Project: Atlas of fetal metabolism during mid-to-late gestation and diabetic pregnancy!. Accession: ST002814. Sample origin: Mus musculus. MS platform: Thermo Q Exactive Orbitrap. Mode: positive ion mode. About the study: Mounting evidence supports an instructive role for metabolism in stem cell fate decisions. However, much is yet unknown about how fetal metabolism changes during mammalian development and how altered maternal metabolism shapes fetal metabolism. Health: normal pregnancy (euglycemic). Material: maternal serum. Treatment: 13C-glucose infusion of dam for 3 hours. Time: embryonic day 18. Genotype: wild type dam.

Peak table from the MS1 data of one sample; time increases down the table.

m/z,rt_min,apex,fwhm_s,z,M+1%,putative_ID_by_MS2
215.1269,1.84,4.1e5,16,-,-,
172.1326,1.89,1.1e7,22,1,9,C9H18NO2+
241.1901,1.89,6.5e6,14,1,14,
363.2149,1.89,3.3e6,11,1,21,
347.2200,1.89,2.0e6,34,1,27,
282.4070,1.89,1.7e6,30,-,-,
345.2044,1.89,1.5e6,19,1,24,
155.1061,1.89,9.0e5,25,-,-,
361.1995,1.89,6.4e5,14,-,-,
282.2419,1.89,6.2e5,17,-,-,
628.4915,1.89,6.2e5,19,1,45,
280.2083,1.89,5.9e5,33,-,-,
644.4859,1.89,4.8e5,14,-,-,
344.2264,1.89,4.8e5,8,-,-,
283.2262,1.89,4.4e5,25,-,-,
135.1012,1.93,1.1e7,11,-,-,
190.1432,1.93,2.9e6,14,-,-,
221.1690,1.93,2.7e6,22,2,20,
152.1276,1.93,2.3e6,11,-,-,
229.1902,1.93,2.2e6,11,-,-,
533.3233,1.93,2.0e6,14,1,32,
158.1170,1.93,1.5e6,29,-,-,
170.1534,1.93,9.6e5,17,-,-,
188.1640,1.93,6.1e5,11,-,-,
396.3093,1.93,4.3e5,11,-,-,
192.1588,1.98,6.6e8,11,1,10,Triisopropanolamine; C9H21NO3 [M+H]+
302.1948,1.98,9.6e6,11,1,17,
174.1483,1.98,7.2e6,14,1,9,
256.1742,1.98,1.9e6,8,-,-,
193.1561,1.98,1.8e6,8,-,-,
239.1479,1.98,1.3e6,8,-,-,
349.2358,1.98,1.0e6,29,1,23,
215.1745,1.98,9.0e5,11,-,-,
218.1551,1.98,6.9e5,11,-,-,
449.1430,1.98,4.9e5,11,-,-,
201.1590,2.03,6.0e7,11,1,10,
195.1220,2.03,6.7e6,8,-,-,
184.1327,2.03,4.2e6,11,1,12,C10H18NO2+
160.1326,2.03,3.5e6,17,-,-,C8H18NO2+
256.1298,2.03,3.0e6,11,-,-,
192.1279,2.03,2.9e6,11,1,10,
212.1485,2.03,2.3e6,8,-,-,
192.2307,2.03,1.7e6,17,-,-,
223.1409,2.03,1.4e6,8,-,-,
156.1378,2.03,1.2e6,17,-,-,
247.1655,2.03,1.0e6,11,-,-,
185.1278,2.03,9.3e5,8,-,-,
142.1222,2.03,7.5e5,23,-,-,
192.1407,2.03,6.6e5,14,-,-,
412.3041,2.03,6.2e5,14,-,-,
174.1118,2.03,5.3e5,39,-,-,
310.2211,2.03,5.3e5,8,-,-,
285.1321,2.03,5.1e5,20,-,-,
274.1824,2.03,5.0e5,11,-,-,
149.0229,2.03,4.6e5,41,-,-,
200.1445,2.07,5.1e6,27,1,15,
187.1435,2.07,2.1e6,29,-,-,
304.2596,2.07,8.9e5,20,1,23,
114.0913,2.12,1.3e6,30,-,-,
313.3197,2.12,4.5e5,44,-,-,
192.1904,2.17,9.8e5,23,-,-,
192.0911,2.22,3.9e5,9,-,-,
462.2959,2.22,3.8e5,18,1,29,
198.0519,2.27,6.5e6,25,1,5,C5H13NO5P+
181.0254,2.27,4.1e6,25,1,5,
151.0960,2.27,2.8e6,30,1,7,
168.1224,2.27,2.0e6,30,1,7,
208.1536,2.37,1.9e6,40,1,9,C9H22NO4+
188.1275,2.37,9.0e5,59,1,11,
118.0861,2.42,1.3e6,36,-,-,C5H12NO2+
251.1016,2.42,4.6e5,49,1,14,
162.0577,2.47,1.4e6,50,1,7,C6H12NO2S+
247.1066,2.47,5.5e5,50,1,16,
123.0550,2.63,1.6e7,28,1,6,C6H6N2O [M+H]+
202.1794,2.63,3.2e6,37,1,12,
153.0653,2.73,5.6e6,31,1,8,C7H8N2O2 [M+H]+
148.0421,2.73,3.2e6,47,1,6,
180.0648,2.79,4.5e5,49,-,-,
104.0707,2.84,1.0e6,144,-,-,
146.0265,2.89,3.2e6,44,1,6,C5H8NO2S+
144.0651,2.89,5.0e5,48,1,8,
233.0911,2.89,4.0e5,44,1,16,
206.0804,3.26,1.3e6,39,1,11,Indolelactic acid; C11H11NO3 [M+H]+
134.0596,3.53,1.9e6,23,1,10,
134.0266,3.58,2.7e6,35,1,5,
173.0915,3.64,6.6e5,45,1,8,
220.1170,3.64,4.4e5,48,-,-,pantothenic acid; C9H17NO5 [M+H]+
239.1380,3.64,4.2e5,139,1,13,C12H19N2O3+
166.0856,3.80,9.4e6,13,-,-,
258.1688,3.85,6.3e5,19,1,15,
176.0699,3.85,5.3e5,29,1,10,C10H10NO2+
114.0661,3.96,1.1e7,32,1,4,
192.0681,3.96,7.2e5,22,1,9,C7H14NO3S+
166.0725,3.96,4.4e5,38,1,8,
158.1170,4.01,6.5e6,35,1,9,
132.0652,4.01,8.4e5,32,1,7,C5H10NO3+
141.0654,4.06,5.6e6,35,1,6,C6H9N2O2+
229.1537,4.06,3.9e5,44,1,14,
166.0856,4.11,3.9e7,25,1,10,C9H12NO2+
120.0806,4.11,4.4e6,25,1,8,C8H10N+
208.1172,4.11,6.7e5,32,1,26,
377.1722,4.11,4.9e5,25,1,18,
132.0653,4.22,6.6e5,22,-,-,C5H10NO3+
137.0804,4.27,1.7e6,19,1,5,
154.1068,4.27,5.5e5,22,1,5,
88.0759,4.38,4.1e6,22,1,6,
132.0846,4.38,4.4e5,13,-,-,
86.0967,4.43,1.5e6,16,-,-,
228.0968,4.43,9.3e5,32,1,11,
144.1014,4.48,1.3e7,32,1,8,C7H14NO2+
112.0505,4.48,1.1e6,25,1,5,
234.0760,4.54,7.3e5,98,1,9,
132.0844,4.54,6.4e5,25,1,7,
132.1015,4.59,5.2e7,44,1,0,
133.1048,4.59,3.8e6,44,1,6,
209.0912,4.59,1.6e6,29,1,11,Kynurenine; C10H12N2O3 [M+H]+
217.0673,4.59,9.7e5,28,1,7,
343.1880,4.59,4.1e5,44,-,-,
76.0761,4.64,6.8e5,29,1,4,
204.1222,4.70,5.1e7,34,1,10,C9H18NO4+
121.0718,4.70,9.0e6,31,1,8,
132.1422,4.70,5.9e5,50,1,7,
132.0611,4.75,5.5e5,35,1,7,
132.1406,4.75,4.4e5,22,1,9,
86.0967,4.80,1.8e6,38,1,5,
204.1545,4.80,4.6e5,28,1,7,
118.0994,4.80,4.1e5,15,1,8,
150.0577,4.85,1.5e7,12,-,-,
152.0535,4.85,6.5e5,12,-,-,
132.1186,4.85,5.8e5,25,-,-,
118.0519,4.85,3.9e5,34,-,-,
132.0859,4.90,5.1e5,19,1,6,
747.2679,4.90,4.0e5,34,1,43,
118.0861,4.95,4.7e7,28,1,0,
119.0894,4.95,2.6e6,28,1,2,
248.1481,4.95,1.4e6,31,1,13,CAR 4:0;O; C11H21NO5 [M+H]+
150.0577,5.00,2.3e7,19,1,6,Methionine; C5H11NO2S [M+H]+
189.0862,5.00,1.2e6,31,1,17,
138.0544,5.00,7.8e5,9,-,-,
118.1202,5.00,4.9e5,19,-,-,
133.0313,5.06,1.6e6,19,1,6,
227.0781,5.06,1.5e6,19,1,12,
104.0707,5.06,7.6e5,18,-,-,
676.2060,5.06,7.5e5,37,1,41,
243.0519,5.06,4.9e5,19,1,11,
118.0530,5.06,3.9e5,22,-,-,
118.0709,5.06,3.9e5,16,1,8,
205.0963,5.16,2.4e7,28,1,12,C11H13N2O2+
188.0699,5.16,8.2e6,28,1,12,
409.1850,5.16,2.6e6,16,1,22,C22H25N4O4+
146.0595,5.16,5.9e5,28,1,9,
134.1171,5.21,5.8e6,31,1,6,
138.0544,5.21,2.8e6,16,1,7,
139.0496,5.21,1.1e6,13,1,11,
416.1830,5.21,9.2e5,25,1,18,
405.1403,5.32,4.2e6,22,1,18,
139.0497,5.32,1.7e6,18,1,7,
332.1452,5.32,1.2e6,15,1,12,
350.1016,5.32,1.0e6,15,1,12,
401.0954,5.37,1.3e6,18,1,12,
218.0779,5.37,7.6e5,24,1,5,
201.0515,5.42,1.3e7,24,1,6,
423.0771,5.42,1.6e6,21,1,11,
223.0332,5.42,1.5e6,34,1,6,
304.1142,5.42,1.0e6,21,1,10,
434.1200,5.42,4.4e5,34,1,15,
148.0962,5.47,1.7e6,24,1,7,
816.2181,5.47,7.1e5,24,1,46,
318.1297,5.52,6.3e6,18,1,11,
104.0706,5.52,3.1e6,34,1,5,
616.1738,5.57,1.4e6,91,1,40,
330.1296,5.57,1.1e6,18,1,11,
175.0707,5.57,4.4e5,24,1,9,
118.1005,5.57,4.1e5,21,-,-,
329.1724,5.62,4.7e5,28,1,11,
118.0860,5.67,3.6e7,28,1,6,
130.0858,5.67,6.1e6,25,1,8,C6H12NO2+
72.0812,5.67,1.3e6,21,1,4,
127.0499,5.67,6.7e5,25,1,5,
733.2520,5.72,9.9e5,28,1,44,
170.0917,5.82,5.2e6,37,1,7,C7H12N3O2+
70.0656,5.82,4.4e5,13,-,-,
116.0835,5.82,4.4e5,9,-,-,
116.1032,5.88,5.8e5,16,1,12,
116.0661,5.88,4.3e5,32,-,-,
327.1567,5.93,1.3e6,29,1,13,
116.0848,5.93,1.1e6,19,1,8,
116.0371,5.93,1.1e6,13,1,7,
189.1225,5.93,8.8e5,23,1,8,
116.0577,5.93,8.5e5,25,1,7,
116.0704,5.98,9.0e7,26,1,0,
117.0737,5.98,6.9e6,26,1,5,
231.1329,5.98,1.3e6,19,1,15,C10H19N2O4+
731.2361,5.98,8.1e5,19,1,52,
70.0656,5.98,5.8e5,16,1,7,
116.0841,6.04,1.0e6,25,1,9,
116.0563,6.04,9.8e5,19,1,6,
116.0380,6.04,7.6e5,13,1,10,
248.1229,6.04,7.3e5,22,1,14,
116.0741,6.04,6.5e5,26,1,11,
